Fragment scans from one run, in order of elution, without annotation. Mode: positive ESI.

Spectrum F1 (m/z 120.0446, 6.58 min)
++++, above 70% of base peak: 102.0916
+++, 30-70%: 120.0443
+, below 10%: 77.0433

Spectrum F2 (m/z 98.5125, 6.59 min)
++++, above 70% of base peak: 56.9655

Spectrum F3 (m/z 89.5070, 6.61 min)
++++, above 70% of base peak: 72.0813
++, 10-30%: 72.0448 61.0290
+, below 10%: 70.0653

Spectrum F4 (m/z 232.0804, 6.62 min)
++++, above 70% of base peak: 105.0337
+++, 30-70%: 197.0119
++, 10-30%: 215.0222 84.9601 56.9655
+, below 10%: 220.0276 209.0646 179.0011 143.9967 95.0494 53.0393

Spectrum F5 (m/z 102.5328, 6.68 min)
++++, above 70% of base peak: 56.9655
+++, 30-70%: 79.0183
++, 10-30%: 88.0236
+, below 10%: 70.0129

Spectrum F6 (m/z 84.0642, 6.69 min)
++++, above 70% of base peak: 56.0502

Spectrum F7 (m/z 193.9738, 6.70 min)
++++, above 70% of base peak: 135.0439
++, 10-30%: 107.0493 58.0658

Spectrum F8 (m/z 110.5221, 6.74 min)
++++, above 70% of base peak: 87.0044
++, 10-30%: 97.0097 96.0097 88.0235 88.0046 77.9992 56.9655
+, below 10%: 99.0136 97.0288 90.9480 79.0184 72.9376 69.0454 60.0451

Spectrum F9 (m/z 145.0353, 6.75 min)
++++, above 70% of base peak: 122.0193
+++, 30-70%: 121.9662
++, 10-30%: 145.0352 97.0080 62.9297
+, below 10%: 140.0296 104.0089 103.9558 78.9975 60.9871

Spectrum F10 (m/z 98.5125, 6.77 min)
++++, above 70% of base peak: 56.9655

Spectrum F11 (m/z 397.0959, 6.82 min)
++++, above 70% of base peak: 91.0546
++, 10-30%: 397.0949 297.0638 279.0525 253.0742 56.9655
+, below 10%: 320.0799 302.0692 271.0853 197.0118 149.0486

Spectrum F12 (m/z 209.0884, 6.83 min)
++++, above 70% of base peak: 84.9601
++, 10-30%: 143.9966 125.9864 102.9704 85.9634
+, below 10%: 167.0133 145.0000 95.0858 56.9655

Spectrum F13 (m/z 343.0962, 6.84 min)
++++, above 70% of base peak: 297.0639 253.0742 56.9655
+++, 30-70%: 302.0692 279.0537 271.0848 149.0483
++, 10-30%: 320.0792 276.0902 261.0428 235.0634 215.0227 197.0122 179.0012 147.0327 131.0383 129.0222
+, below 10%: 343.0955 181.0176 172.0639 167.0585 105.0338

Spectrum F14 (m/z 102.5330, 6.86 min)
++++, above 70% of base peak: 56.9655
+++, 30-70%: 79.0184
++, 10-30%: 88.0235 70.0131

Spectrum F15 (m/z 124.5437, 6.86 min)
++++, above 70% of base peak: 83.0608
+++, 30-70%: 107.0605
++, 10-30%: 84.0559 84.0448

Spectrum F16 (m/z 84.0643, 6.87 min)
++++, above 70% of base peak: 56.0502
+, below 10%: 74.8897

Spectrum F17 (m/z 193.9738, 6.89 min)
++++, above 70% of base peak: 135.0440
++, 10-30%: 107.0494 58.0658
+, below 10%: 170.9573 152.9468

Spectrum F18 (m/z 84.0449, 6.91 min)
++++, above 70% of base peak: 84.0448
++, 10-30%: 56.0501

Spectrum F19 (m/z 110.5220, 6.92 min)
++++, above 70% of base peak: 87.0044
++, 10-30%: 97.0098 96.0097 88.0046
+, below 10%: 99.0139 90.9479 88.0235 79.0183 77.9992 72.9376 69.0453 60.0450 56.9655

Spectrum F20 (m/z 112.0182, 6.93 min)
++++, above 70% of base peak: 89.0024
+++, 30-70%: 98.0075 77.0134
++, 10-30%: 112.0178 56.9656
+, below 10%: 68.0496 68.0080 61.0403

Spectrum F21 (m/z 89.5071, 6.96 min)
++++, above 70% of base peak: 72.0813
++, 10-30%: 72.0448
+, below 10%: 70.0658 61.0291

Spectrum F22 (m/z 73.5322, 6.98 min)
++++, above 70% of base peak: 70.1220 56.0502
++, 10-30%: 60.0912 59.9136 57.2452 57.0341

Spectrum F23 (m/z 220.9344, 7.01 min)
++++, above 70% of base peak: 90.9770
++, 10-30%: 174.9855 57.0706
+, below 10%: 198.0002 70.8768 56.9655

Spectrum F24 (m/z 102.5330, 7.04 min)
++++, above 70% of base peak: 56.9655
+++, 30-70%: 79.0183
++, 10-30%: 88.0235 70.0131

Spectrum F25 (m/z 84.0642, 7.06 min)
++++, above 70% of base peak: 56.0501
+, below 10%: 81.8691 67.0549

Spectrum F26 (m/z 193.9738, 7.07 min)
++++, above 70% of base peak: 135.0440
++, 10-30%: 107.0493 58.0658
+, below 10%: 176.0705 170.9573 152.9469

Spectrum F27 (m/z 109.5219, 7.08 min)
++++, above 70% of base peak: 87.0044
++, 10-30%: 96.0096 77.9992
+, below 10%: 90.9480 86.0069 72.9377 69.0453

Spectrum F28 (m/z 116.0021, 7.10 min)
++++, above 70% of base peak: 70.0657
+, below 10%: 88.0763 60.0451

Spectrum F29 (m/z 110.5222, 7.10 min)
++++, above 70% of base peak: 87.0044
++, 10-30%: 97.0098 96.0096 88.0235 88.0046 77.9992
+, below 10%: 99.0138 90.9480 79.0184 72.9376 69.0454 60.0450 56.9654

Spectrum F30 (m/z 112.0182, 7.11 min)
++++, above 70% of base peak: 89.0022
+++, 30-70%: 98.0075 77.0132
++, 10-30%: 86.0186 56.9654
+, below 10%: 95.0245 70.0653 69.0910

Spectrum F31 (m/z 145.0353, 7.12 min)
++++, above 70% of base peak: 122.0193 121.9662
+++, 30-70%: 62.9297
++, 10-30%: 145.0350 103.9559 97.0080
+, below 10%: 84.9598 78.9974 60.9871

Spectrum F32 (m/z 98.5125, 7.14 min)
++++, above 70% of base peak: 56.9655
+, below 10%: 70.0655 57.0454 56.0498

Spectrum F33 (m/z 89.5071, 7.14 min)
++++, above 70% of base peak: 72.0813
++, 10-30%: 70.9984 61.0291
+, below 10%: 72.0448

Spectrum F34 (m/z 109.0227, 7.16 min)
++++, above 70% of base peak: 86.0068
++, 10-30%: 109.0223 98.0140 95.0117 67.0548
+, below 10%: 82.0655 81.0700 77.0015 56.9655

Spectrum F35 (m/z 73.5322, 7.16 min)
++++, above 70% of base peak: 56.0502
+++, 30-70%: 57.0342
++, 10-30%: 71.7738

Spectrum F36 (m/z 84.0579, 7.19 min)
++++, above 70% of base peak: 84.0559 56.0502
+, below 10%: 67.0548 61.0730

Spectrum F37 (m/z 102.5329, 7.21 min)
++++, above 70% of base peak: 56.9655
+++, 30-70%: 79.0184
++, 10-30%: 88.0234 70.0133

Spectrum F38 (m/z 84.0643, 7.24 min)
++++, above 70% of base peak: 56.0502
+, below 10%: 58.9238

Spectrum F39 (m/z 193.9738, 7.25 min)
++++, above 70% of base peak: 135.0440
++, 10-30%: 107.0493 58.0658

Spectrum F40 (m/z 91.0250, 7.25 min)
++++, above 70% of base peak: 69.9186
+++, 30-70%: 65.0391
++, 10-30%: 73.0846

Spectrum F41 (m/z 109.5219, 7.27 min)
++++, above 70% of base peak: 87.0044
++, 10-30%: 96.0096 77.9992
+, below 10%: 86.0068 72.9375 69.0454

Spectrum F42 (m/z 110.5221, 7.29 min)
++++, above 70% of base peak: 87.0044
++, 10-30%: 97.0099 96.0097 88.0046 77.9992
+, below 10%: 99.0139 90.9482 88.0235 72.9376 69.0453 60.0452 56.9655

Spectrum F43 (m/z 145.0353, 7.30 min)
++++, above 70% of base peak: 121.9663
+++, 30-70%: 122.0192 62.9297
++, 10-30%: 145.0352
+, below 10%: 103.9559 97.0080

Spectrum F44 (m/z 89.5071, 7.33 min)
++++, above 70% of base peak: 72.0814
++, 10-30%: 61.0292
+, below 10%: 72.0449 70.0659

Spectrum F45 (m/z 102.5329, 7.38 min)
++++, above 70% of base peak: 56.9655
+++, 30-70%: 79.0183
++, 10-30%: 88.0234 70.0131

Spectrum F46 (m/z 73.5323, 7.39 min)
++++, above 70% of base peak: 69.7963 56.0502
+++, 30-70%: 57.0343
++, 10-30%: 71.8824 65.6726 62.0672 58.6172
+, below 10%: 57.8756

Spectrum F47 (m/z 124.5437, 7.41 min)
++++, above 70% of base peak: 83.0608
++, 10-30%: 107.0606 84.0560 84.0448

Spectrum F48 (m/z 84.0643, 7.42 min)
++++, above 70% of base peak: 56.0502
+, below 10%: 80.0690 67.0549

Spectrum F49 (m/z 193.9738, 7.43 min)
++++, above 70% of base peak: 135.0440
++, 10-30%: 107.0494 58.0658

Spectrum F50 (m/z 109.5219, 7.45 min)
++++, above 70% of base peak: 87.0044
++, 10-30%: 96.0097 77.9993
+, below 10%: 98.0140 86.0069 72.9375 69.0454

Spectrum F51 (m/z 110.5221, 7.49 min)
++++, above 70% of base peak: 87.0044
+++, 30-70%: 88.0045
++, 10-30%: 97.0098 96.0096 77.9991
+, below 10%: 99.0140 90.9481 88.0236 72.9376 69.0453 56.9655

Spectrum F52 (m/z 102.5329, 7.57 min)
++++, above 70% of base peak: 56.9655
++, 10-30%: 88.0238 79.0183 70.0131

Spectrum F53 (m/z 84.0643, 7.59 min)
++++, above 70% of base peak: 56.0502
+, below 10%: 70.9551

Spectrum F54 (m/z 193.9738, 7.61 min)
++++, above 70% of base peak: 135.0440
++, 10-30%: 107.0493 58.0658

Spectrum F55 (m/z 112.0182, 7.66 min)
++++, above 70% of base peak: 89.0023
+++, 30-70%: 98.0077
++, 10-30%: 112.0182 56.9656
+, below 10%: 107.0126 95.0248 86.0187 77.0131 70.0658 68.0081

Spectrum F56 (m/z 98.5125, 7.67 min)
++++, above 70% of base peak: 56.9655
++, 10-30%: 57.0454
+, below 10%: 70.0657 56.0503

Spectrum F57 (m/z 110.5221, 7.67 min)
++++, above 70% of base peak: 87.0044
+++, 30-70%: 88.0046
++, 10-30%: 97.0098 77.9993
+, below 10%: 99.0142 96.0096 90.9481 72.9376 69.0453 56.9654

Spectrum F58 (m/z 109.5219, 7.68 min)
++++, above 70% of base peak: 87.0044
++, 10-30%: 96.0096 77.9992
+, below 10%: 98.0137 86.0067 72.9376 69.0453

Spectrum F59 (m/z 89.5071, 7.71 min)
++++, above 70% of base peak: 72.0813
++, 10-30%: 72.0448 61.0291
+, below 10%: 70.0658

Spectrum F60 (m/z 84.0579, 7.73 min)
++++, above 70% of base peak: 84.0559
+++, 30-70%: 56.0502
+, below 10%: 82.0706 71.9246 65.9041 50.9262

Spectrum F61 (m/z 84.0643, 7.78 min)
++++, above 70% of base peak: 56.0502
+, below 10%: 58.9623

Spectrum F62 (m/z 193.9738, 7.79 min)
++++, above 70% of base peak: 135.0440
++, 10-30%: 107.0494 58.0658
+, below 10%: 176.0702

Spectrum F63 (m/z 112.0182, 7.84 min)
++++, above 70% of base peak: 89.0023
+++, 30-70%: 112.0180 98.0075
+, below 10%: 107.0128 101.0116 100.0290 100.0115 79.9972 77.0133 70.0657 59.9309 56.9654

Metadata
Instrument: Q Exactive Plus
Preparation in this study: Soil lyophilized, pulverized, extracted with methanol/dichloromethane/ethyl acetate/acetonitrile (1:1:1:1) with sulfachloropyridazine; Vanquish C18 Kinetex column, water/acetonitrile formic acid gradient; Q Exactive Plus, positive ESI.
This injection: extract: methanol/dichloromethane/ethyl acetate/acetonitrile 1:1:1:1; state: MO; method: C18 reverse phase, positive mode, Q Exactive Plus; material: backyard soil; setting: city: Blue Springs
Title: Universtiy of Oklahoma USA soils 2019
